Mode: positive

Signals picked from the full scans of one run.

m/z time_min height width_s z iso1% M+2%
506.482 15.20 2.3e1 7 - - -
354.938 15.20 2.0e1 5 - - -
927.250 15.20 1.6e1 10 - - -
158.967 15.21 3.4e1 11 - - -
592.275 15.21 2.8e1 3 - - -
824.558 15.21 2.1e1 7 - - -
145.959 15.22 4.6e1 37 - - -
524.519 15.22 4.3e1 4 - - -
608.621 15.22 3.7e1 10 - - -
648.647 15.22 2.8e1 4 - - -
574.540 15.22 2.5e1 13 - - -
660.657 15.22 2.0e1 6 - - -
568.579 15.23 3.5e1 6 - - -
485.296 15.23 2.4e1 4 - - -
286.909 15.23 2.4e1 6 - - -
644.615 15.23 2.0e1 4 - - -
591.259 15.24 5.6e1 6 - - -
245.887 15.24 3.7e1 10 - - -
630.606 15.24 1.6e1 4 - - -
542.562 15.24 1.6e1 9 - - -
522.513 15.25 3.8e1 21 - - -
554.577 15.25 3.0e1 5 - - -
546.507 15.25 3.0e1 15 - - -
632.630 15.25 2.5e1 4 - - -
100.014 15.26 6.2e1 39 - - -
496.490 15.26 2.7e1 13 - - -
535.505 15.26 1.8e1 4 - - -
101.510 15.26 3.6e1 43 - - -
579.572 15.26 2.5e1 7 - - -
100.963 15.26 2.2e1 5 - - -
167.996 15.26 1.5e1 2 - - -
241.892 15.27 4.1e1 35 - - -
560.523 15.27 3.3e1 7 - - -
588.562 15.27 2.7e1 5 - - -
600.547 15.27 2.1e1 5 - - -
182.192 15.27 1.9e1 5 - - -
482.473 15.27 1.9e1 5 - - -
674.446 15.27 1.5e1 7 - - -
138.985 15.28 3.7e1 10 - - -
114.019 15.28 2.8e1 24 - - -
506.472 15.28 1.9e1 4 - - -
794.595 15.28 1.9e1 4 - - -
466.440 15.28 1.7e1 2 - - -
393.211 15.29 2.7e1 3 - - -
590.264 15.29 2.4e1 6 - - -
354.943 15.29 2.1e1 7 - - -
609.625 15.29 1.5e1 8 - - -
355.076 15.30 4.0e1 6 - - -
357.301 15.30 3.9e1 4 - - -
223.069 15.30 3.7e1 5 - - -
265.258 15.30 3.0e1 5 - - -
512.522 15.30 3.0e1 5 - - -
634.647 15.30 2.2e1 4 - - -
537.524 15.30 2.2e1 3 - - -
583.213 15.31 5.3e1 4 - - -
584.220 15.31 4.3e1 4 - - -
339.297 15.31 2.1e1 4 - - -
547.508 15.31 1.7e1 13 - - -
537.166 15.31 6.4e1 5 - - -
592.274 15.31 5.4e1 4 - - -
526.538 15.31 3.4e1 18 - - -
576.557 15.31 3.2e1 14 - - -
577.120 15.31 3.1e1 3 - - -
112.968 15.31 1.5e1 6 - - -
503.121 15.32 3.5e1 4 - - -
548.525 15.32 3.1e1 11 - - -
636.654 15.32 2.8e1 5 - - -
137.967 15.32 2.0e1 5 - - -
356.077 15.32 1.7e1 3 - - -
540.451 15.32 1.5e1 6 - - -
521.145 15.33 5.2e1 3 - - -
540.547 15.33 3.3e1 9 - - -
576.108 15.33 3.1e1 5 - - -
156.993 15.33 2.5e1 6 - - -
494.812 15.33 2.5e1 4 - - -
621.614 15.33 1.8e1 5 - - -
467.291 15.33 1.8e1 4 - - -
270.285 15.33 1.5e1 5 - - -
313.274 15.34 5.0e1 11 - - -
142.992 15.34 4.2e1 9 - - -
511.503 15.34 2.3e1 8 - - -
468.459 15.34 1.9e1 8 - - -
167.992 15.34 1.7e1 9 - - -
686.666 15.34 1.5e1 4 - - -
570.591 15.34 1.5e1 5 - - -
246.886 15.34 1.4e1 5 - - -
562.547 15.35 3.7e1 8 - - -
494.822 15.35 2.3e1 10 - - -
100.960 15.35 2.1e1 7 - - -
715.204 15.35 2.0e1 6 - - -
581.603 15.35 2.0e1 5 - - -
645.648 15.35 1.9e1 4 - - -
597.628 15.35 1.7e1 6 - - -
600.421 15.35 1.7e1 4 - - -
554.451 15.35 1.5e1 9 - - -
185.987 15.35 1.4e1 4 - - -
140.964 15.36 2.9e1 6 - - -
114.017 15.36 2.6e1 11 - - -
572.515 15.36 2.0e1 6 - - -
676.679 15.36 1.6e1 8 - - -
524.526 15.37 4.1e1 11 - - -
574.549 15.37 3.4e1 4 - - -
795.579 15.37 1.5e1 5 - - -
179.001 15.37 1.4e1 3 - - -
799.546 15.37 5.6e1 11 1 57 -
534.512 15.37 4.1e1 7 - - -
520.490 15.37 3.3e1 6 1 52 -
523.520 15.37 1.8e1 6 - - -
508.487 15.38 3.6e1 7 - - -
560.533 15.38 3.4e1 9 - - -
794.592 15.38 3.3e1 11 - - -
582.599 15.38 2.6e1 9 - - -
466.435 15.38 2.2e1 5 - - -
128.956 15.38 1.6e1 9 - - -
579.579 15.39 2.7e1 6 - - -
638.665 15.39 2.6e1 7 - - -
715.216 15.39 2.4e1 5 - - -
546.514 15.39 2.0e1 5 - - -
564.558 15.40 5.2e1 18 - - -
165.996 15.40 4.2e1 27 - - -
588.553 15.40 3.3e1 17 - - -
623.639 15.40 2.4e1 3 - - -
163.997 15.40 2.3e1 29 - - -
286.909 15.40 2.2e1 6 - - -
670.634 15.40 1.5e1 3 - - -
223.994 15.41 6.5e1 56 - - -
113.968 15.41 6.3e1 44 - - -
101.012 15.41 3.9e1 40 - - -
586.539 15.41 2.2e1 17 - - -
558.512 15.41 2.2e1 5 - - -
651.674 15.41 1.9e1 4 - - -
284.917 15.42 3.5e1 17 - - -
520.492 15.42 3.2e1 40 - - -
465.267 15.42 2.2e1 8 - - -
567.574 15.42 2.2e1 9 - - -
523.505 15.42 2.1e1 6 - - -
662.658 15.42 2.0e1 5 - - -
500.519 15.42 1.6e1 3 - - -
244.892 15.42 1.6e1 4 - - -
532.492 15.42 2.8e1 9 - - -
506.483 15.42 2.5e1 8 - - -
591.581 15.42 2.2e1 6 - - -
625.663 15.42 1.5e1 9 - - -
616.587 15.43 2.9e1 6 - - -
646.636 15.43 2.8e1 4 - - -
644.630 15.43 2.8e1 4 - - -
658.628 15.43 2.5e1 8 - - -
614.576 15.43 2.3e1 4 - - -
156.994 15.43 2.0e1 4 - - -
136.028 15.43 1.6e1 5 - - -
526.539 15.44 3.4e1 4 - - -
800.558 15.44 2.8e1 4 - - -
715.199 15.44 2.3e1 4 - - -
413.307 15.44 2.1e1 3 - - -
354.937 15.44 1.8e1 5 - - -
383.286 15.44 1.4e1 4 - - -
602.566 15.45 3.8e1 11 - - -
553.552 15.45 3.2e1 3 - - -
167.987 15.45 1.7e1 4 - - -
634.636 15.46 3.9e1 15 - - -
650.675 15.46 3.0e1 7 - - -
630.606 15.46 2.8e1 3 - - -
565.556 15.46 2.8e1 5 - - -
100.959 15.46 2.0e1 6 - - -
534.516 15.47 4.3e1 4 - - -
313.913 15.47 2.9e1 8 - - -
549.530 15.47 2.3e1 15 - - -
600.565 15.47 2.1e1 4 - - -
663.665 15.47 1.5e1 3 - - -
661.666 15.47 1.5e1 9 - - -
538.545 15.48 4.3e1 7 - - -
632.620 15.48 3.6e1 5 - - -
799.533 15.48 2.9e1 4 - - -
676.691 15.48 2.3e1 5 - - -
117.966 15.48 2.1e1 6 - - -
109.523 15.48 1.6e1 6 - - -
675.664 15.48 1.6e1 5 - - -
555.583 15.48 1.6e1 2 - - -
608.617 15.48 4.1e1 6 - - -
582.606 15.48 3.7e1 5 - - -
604.582 15.48 3.5e1 5 - - -
496.499 15.48 3.1e1 4 - - -
605.581 15.48 2.7e1 8 - - -
137.967 15.48 2.0e1 5 - - -
401.288 15.48 1.7e1 5 - - -
538.538 15.49 5.6e1 25 - - -
507.275 15.49 2.5e1 6 - - -
167.991 15.49 1.9e1 6 - - -
589.570 15.49 1.8e1 3 - - -
562.538 15.50 5.2e1 4 - - -
606.599 15.50 4.9e1 4 - - -
576.554 15.50 4.8e1 10 - - -
660.652 15.50 2.9e1 9 - - -
498.510 15.50 2.9e1 13 - - -
525.527 15.50 2.7e1 3 - - -
579.571 15.50 2.5e1 6 - - -
784.586 15.50 2.3e1 8 - - -
441.332 15.51 6.2e1 5 - - -
554.577 15.51 4.5e1 5 - - -
534.506 15.51 3.2e1 13 - - -
